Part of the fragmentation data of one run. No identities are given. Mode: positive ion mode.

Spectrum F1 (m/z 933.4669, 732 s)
```text
271.078   100
273.167   73
273.092   33
276.159   20
269.211   19
270.315   15
269.168   13
270.179   13
265.964   13
272.078   13
600.431   12
762.493   12
270.972   11
274.176   11
154.181   11
931.648   11
129.987   11
228.815   10
685.433   10
183.904   9
272.195   9
86.962   9
273.306   9
266.965   9
691.863   9
271.189   8
814.437   8
69.913   8
162.074   8
206.121   8
271.155   8
313.274   8
931.526   8
545.318   8
146.928   8
273.053   8
```

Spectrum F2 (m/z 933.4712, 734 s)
```text
271.078   100
275.106   31
273.091   29
274.176   27
270.978   24
273.167   20
272.083   19
271.152   16
272.204   15
269.209   11
273.134   9
135.987   8
294.942   8
861.567   8
253.002   8
345.154   8
544.445   8
95.038   8
267.184   8
249.196   7
431.922   7
101.086   7
222.117   7
269.100   7
276.157   7
277.146   7
929.759   7
269.178   7
271.255   7
272.294   7
273.057   7
763.508   7
243.944   7
269.132   7
686.438   7
184.885   7
```

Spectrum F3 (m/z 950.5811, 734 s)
```text
288.196   100
286.180   68
289.203   26
287.187   21
287.072   21
288.290   18
289.292   13
948.582   13
285.056   12
285.129   12
288.113   12
814.505   12
217.108   11
879.724   11
287.114   11
285.095   10
287.154   10
947.587   10
362.929   8
812.276   8
265.970   8
391.902   8
289.167   8
228.828   7
218.109   7
816.887   7
879.767   7
674.897   7
284.189   7
701.406   7
259.964   6
288.073   6
338.964   6
176.226   6
244.171   6
266.956   6
```

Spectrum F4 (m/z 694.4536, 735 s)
```text
495.264   100
663.452   82
653.310   71
551.325   53
655.316   46
664.457   45
496.269   42
439.201   41
552.329   28
656.313   28
654.320   24
607.389   23
383.148   21
551.502   18
608.388   15
364.172   11
440.205   10
312.310   10
153.049   10
651.689   10
135.010   10
166.129   10
692.506   10
186.123   9
607.477   9
185.039   9
214.844   9
474.952   9
524.846   9
657.324   9
352.694   9
191.179   8
420.900   8
553.320   8
661.895   8
224.079   8
```

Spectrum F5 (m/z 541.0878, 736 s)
```text
539.274   100
506.109   62
539.327   62
283.051   57
163.076   51
270.976   46
373.719   46
473.124   46
521.142   41
538.599   41
538.348   40
409.163   39
495.573   39
538.169   39
225.048   38
417.047   38
494.488   38
539.166   38
507.815   37
269.958   36
273.129   36
270.006   35
134.998   34
511.337   34
149.058   34
266.965   34
271.120   34
385.148   34
458.945   34
471.278   34
479.499   34
520.820   34
265.971   33
407.977   33
482.256   33
505.112   33
```

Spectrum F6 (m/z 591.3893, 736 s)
```text
525.298   100
588.552   58
587.541   51
589.425   38
310.311   32
477.292   28
589.386   25
589.468   25
301.974   24
587.156   22
352.900   19
562.399   18
589.727   18
311.277   18
343.215   18
555.438   18
151.039   17
295.193   17
573.397   17
166.814   17
309.289   17
575.408   16
582.580   16
265.984   16
509.274   16
238.975   15
407.189   15
574.406   15
200.093   15
463.136   15
526.307   15
252.871   14
406.166   14
292.245   14
300.703   14
308.296   14
```

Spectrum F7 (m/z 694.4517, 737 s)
```text
653.317   100
654.319   50
551.329   45
663.451   44
495.264   37
655.320   37
551.497   36
664.454   25
439.203   20
656.325   19
496.263   16
420.887   15
607.387   15
552.327   14
440.203   13
552.499   13
311.289   13
691.503   13
408.258   12
608.390   12
244.161   12
639.862   12
271.071   11
435.277   10
362.189   10
453.386   10
312.295   10
117.096   10
265.981   10
368.934   10
692.415   10
407.129   9
565.342   9
600.284   9
690.534   9
690.576   9
```

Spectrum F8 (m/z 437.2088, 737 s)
```text
184.890   100
165.015   98
254.284   98
304.981   97
313.277   95
236.982   83
317.120   83
337.138   80
362.120   80
226.956   78
129.985   75
368.922   75
94.966   71
321.130   71
352.739   71
361.314   71
300.851   70
344.148   68
47.959   64
169.967   64
172.140   64
354.651   64
435.289   64
280.847   63
388.883   63
324.050   61
399.254   61
435.322   61
279.781   59
366.842   59
419.882   59
```

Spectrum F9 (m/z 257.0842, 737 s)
```text
255.147   100
255.186   74
185.034   57
115.053   56
146.065   55
147.072   54
221.071   53
176.065   48
200.067   45
105.045   44
240.155   42
103.916   41
132.829   40
175.062   40
214.113   39
147.099   38
240.124   38
```

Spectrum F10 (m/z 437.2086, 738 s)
```text
435.220   100
388.686   91
399.839   76
102.965   70
434.302   67
239.154   66
113.028   65
236.025   63
422.729   63
398.138   59
406.218   58
434.236   58
134.089   57
395.973   57
399.155   55
188.982   54
317.234   54
388.467   51
129.985   49
203.113   49
300.283   49
184.890   47
381.218   47
435.272   41
```

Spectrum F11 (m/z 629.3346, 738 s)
```text
627.366   100
626.387   41
226.953   29
563.455   22
415.271   19
231.099   18
587.551   17
181.924   15
430.962   15
574.506   15
626.933   15
352.045   15
342.037   15
541.732   14
245.061   14
397.170   14
560.436   14
570.260   14
192.044   13
626.853   13
189.162   13
209.088   13
286.097   13
430.905   13
170.188   12
312.961   12
321.312   12
561.470   12
243.161   12
466.272   12
505.330   12
567.138   12
86.079   12
235.158   12
```

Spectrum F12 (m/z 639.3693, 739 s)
```text
362.933   100
514.401   91
569.312   91
226.951   88
107.965   81
219.182   81
211.107   77
89.967   74
225.105   74
571.335   74
528.358   72
548.031   71
630.521   71
231.090   65
331.166   65
636.485   65
578.429   64
464.015   62
100.138   61
280.131   61
392.951   61
594.018   61
469.858   59
500.694   59
513.247   59
591.291   59
199.084   58
327.980   58
333.208   58
401.959   58
578.347   58
165.010   57
298.969   57
443.280   57
559.332   57
```

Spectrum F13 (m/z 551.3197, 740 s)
```text
481.262   100
549.396   76
281.936   60
503.241   58
286.188   51
548.459   50
444.425   49
129.983   48
288.191   46
142.060   46
298.348   45
311.207   45
534.500   43
298.200   41
122.068   40
231.096   40
330.190   40
215.095   39
199.095   39
508.090   39
534.592   39
226.954   38
508.488   38
229.758   36
296.269   36
504.517   36
512.436   36
277.169   35
268.173   34
355.244   34
489.938   34
197.213   33
311.290   33
549.478   33
260.169   32
271.153   32
```

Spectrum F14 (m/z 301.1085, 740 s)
```text
283.173   100
299.222   99
123.107   67
215.145   60
299.154   59
200.011   58
279.055   52
232.982   49
249.768   49
284.172   48
172.111   45
184.891   44
283.260   44
189.908   43
129.990   42
231.084   42
255.018   42
165.009   37
299.105   35
```

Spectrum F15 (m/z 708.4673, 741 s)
```text
495.267   100
663.452   49
551.332   42
496.273   40
552.333   28
664.456   27
439.203   27
706.481   20
607.389   19
639.423   13
706.139   12
164.011   11
497.272   11
440.208   11
705.471   11
705.525   10
161.083   9
661.468   9
170.164   9
706.805   9
184.888   8
383.136   8
420.144   8
692.162   8
235.164   8
253.873   8
288.201   8
665.458   8
186.124   8
412.164   8
467.812   8
158.968   8
483.775   8
162.995   7
273.185   7
500.984   7
```

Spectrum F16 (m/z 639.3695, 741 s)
```text
569.322   100
311.291   85
637.572   62
284.139   60
375.202   58
637.483   58
637.529   58
97.899   56
255.241   54
619.414   52
283.160   48
637.223   48
637.650   46
637.291   46
254.006   45
636.375   45
241.115   43
300.983   43
337.263   43
283.270   42
284.273   42
427.253   42
460.930   42
123.101   41
368.010   41
571.316   41
168.092   40
197.123   40
380.213   40
94.997   39
155.069   39
266.251   39
381.370   39
347.160   38
553.307   38
607.385   38
```

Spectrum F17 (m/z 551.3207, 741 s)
```text
481.260   100
507.520   81
250.800   73
226.950   72
164.084   70
347.138   70
145.960   69
232.205   65
467.188   63
247.202   62
239.086   60
243.230   60
525.536   60
157.080   59
227.208   59
351.198   59
465.241   59
199.087   58
549.470   58
171.060   56
311.291   55
351.049   55
524.770   55
190.089   54
267.154   54
282.274   54
289.229   54
141.111   53
287.148   53
330.049   51
377.259   51
466.247   51
350.267   50
426.230   50
445.285   50
489.260   50
```

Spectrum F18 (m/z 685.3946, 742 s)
```text
683.435   100
615.505   20
547.477   13
664.458   11
122.095   9
683.518   8
683.637   8
608.398   8
552.331   7
161.065   7
421.944   7
440.207   6
665.469   6
659.862   6
269.178   6
587.526   6
609.391   6
666.477   6
480.367   6
569.391   5
589.164   5
631.020   5
666.801   5
347.168   5
191.025   5
469.936   5
135.010   5
524.633   5
425.208   5
469.440   5
548.479   5
554.365   5
619.364   5
654.965   5
```

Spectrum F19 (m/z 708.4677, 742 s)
```text
495.263   100
663.451   76
551.329   59
496.269   53
439.202   36
706.483   29
706.137   27
246.106   26
665.455   25
607.393   22
552.326   21
706.532   20
664.461   19
401.931   16
440.214   15
639.400   15
295.198   14
705.692   12
608.402   12
495.184   12
704.501   12
706.835   12
446.205   11
235.235   11
436.965   11
539.272   11
692.764   11
247.099   11
404.200   11
467.209   11
623.362   11
495.379   11
705.416   11
215.078   10
569.367   10
389.244   10
```

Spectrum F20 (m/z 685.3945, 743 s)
```text
683.432   100
615.498   18
547.473   17
664.464   12
548.469   12
496.899   9
616.505   9
683.552   8
597.320   7
459.252   7
490.502   7
665.453   7
219.846   6
621.539   6
107.072   6
301.156   6
428.187   6
624.857   6
280.274   6
122.099   6
275.208   6
216.914   6
369.351   6
683.612   6
370.352   6
681.688   6
221.083   6
310.312   6
362.928   5
430.909   5
479.760   5
522.470   5
550.950   5
631.700   5
665.281   5
467.192   5
```

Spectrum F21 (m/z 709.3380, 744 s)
```text
495.264   100
663.454   47
551.328   32
439.200   27
664.458   20
496.273   18
607.387   17
707.472   14
246.101   14
665.467   11
608.392   10
552.333   10
547.483   9
553.337   9
706.130   9
693.341   9
497.273   9
705.470   8
706.812   8
90.039   8
222.993   8
561.174   8
381.125   7
707.123   7
265.965   7
664.526   7
149.014   7
618.369   7
441.217   7
270.966   6
474.302   6
401.947   6
551.263   6
200.098   6
566.891   6
226.949   6
```

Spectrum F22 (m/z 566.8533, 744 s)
```text
226.949   100
362.927   51
310.310   44
158.969   40
565.339   36
282.277   33
299.304   26
281.285   21
178.101   20
565.280   18
343.138   17
294.938   16
505.178   16
150.060   16
391.182   16
376.756   15
512.463   15
265.975   15
535.466   15
564.614   15
123.079   15
341.732   14
482.250   14
498.886   14
549.549   14
565.230   14
149.031   14
564.448   14
497.196   14
519.454   14
192.163   13
232.080   13
378.272   13
401.947   13
229.032   13
320.941   13
```

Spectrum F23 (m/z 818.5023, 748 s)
```text
815.514   100
575.504   66
816.523   37
577.506   23
576.503   19
247.238   17
685.450   17
499.253   13
285.246   13
815.707   12
284.880   12
535.457   12
311.256   12
111.116   12
74.083   11
266.038   11
103.040   11
150.134   11
196.836   11
158.046   11
248.032   11
321.270   11
746.902   11
149.132   10
238.226   10
339.284   10
211.093   10
226.950   10
181.045   10
185.115   10
312.257   10
410.271   10
209.043   10
281.899   10
58.027   10
465.229   10
```

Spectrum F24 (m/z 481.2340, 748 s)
```text
441.290   100
442.294   74
226.211   61
479.260   56
325.162   49
432.137   46
122.098   43
446.277   43
321.141   41
392.974   41
478.786   41
242.944   40
343.223   39
244.239   38
268.988   37
191.196   37
217.099   36
397.139   36
226.971   33
245.232   33
300.686   33
226.947   32
472.514   32
478.389   32
479.464   32
441.347   31
151.149   30
211.831   30
332.119   30
411.291   30
438.472   30
```

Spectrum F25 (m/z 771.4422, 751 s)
```text
771.441   100
226.935   37
362.902   23
430.887   20
566.851   17
498.869   14
108.075   13
158.956   11
109.079   11
634.885   10
304.961   8
109.107   8
593.851   8
767.495   7
655.307   7
767.690   7
769.584   7
404.676   7
727.507   7
184.023   7
655.557   6
129.980   6
244.162   6
283.250   6
495.796   6
707.468   6
174.096   6
226.969   6
485.300   6
554.842   6
320.965   6
134.081   6
311.164   6
769.457   6
228.943   6
525.440   6
```

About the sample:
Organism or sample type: Pseudomonas
MS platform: maXis
Preparation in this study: Bacterial cultures extracted with ethyl acetate or methanol; LC-MS on a maXis qTOF.
Sample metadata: extract: methanol
Study: Pseudomonas Isolates HumanLung CF
MassIVE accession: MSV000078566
